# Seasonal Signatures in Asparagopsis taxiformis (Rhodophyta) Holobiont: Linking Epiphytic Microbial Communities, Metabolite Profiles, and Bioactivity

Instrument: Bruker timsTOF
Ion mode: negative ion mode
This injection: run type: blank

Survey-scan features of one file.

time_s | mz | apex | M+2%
42 | 194.9060 | 1.8e4 | -
43 | 346.8481 | 1.7e3 | -
46 | 176.8953 | 2.4e3 | -
50 | 196.9034 | 1.6e3 | -
51 | 234.9759 | 1.6e3 | -
63 | 272.8834 | 2.9e3 | -
87 | 176.9356 | 1.5e3 | -
110 | 255.2328 | 1.8e3 | -
116 | 234.9760 | 1.7e3 | -
204 | 140.9782 | 1.6e3 | -
253 | 416.8424 | 1.6e3 | -
257 | 420.1876 | 3.8e3 | -
264 | 134.9235 | 2.0e3 | -
269 | 262.9072 | 1.7e3 | -
269 | 291.8962 | 1.7e3 | -
273 | 346.8493 | 1.6e3 | -
279 | 364.8729 | 1.5e3 | -
280 | 264.9085 | 1.6e3 | -
287 | 156.9432 | 1.7e3 | -
289 | 222.9152 | 4.5e3 | -
289 | 246.9424 | 1.6e3 | -
290 | 306.8974 | 1.8e3 | -
290 | 246.9304 | 1.6e3 | -
298 | 310.9351 | 1.7e3 | -
300 | 134.9234 | 1.8e3 | -
303 | 352.8635 | 1.6e3 | -
310 | 299.0444 | 3.1e3 | -
314 | 301.0522 | 3.0e3 | -
316 | 239.0777 | 2.9e4 | 9
319 | 261.0597 | 5.7e3 | -
319 | 339.0029 | 2.4e3 | -
323 | 341.0446 | 1.5e3 | -
324 | 221.0671 | 5.1e3 | -
325 | 418.1997 | 1.6e5 | 4
325 | 440.1816 | 9.7e3 | -
325 | 480.1739 | 4.0e3 | -
325 | 586.1396 | 2.1e3 | -
325 | 546.1460 | 1.8e3 | -
325 | 500.2029 | 1.6e3 | -
326 | 157.1235 | 1.4e4 | -
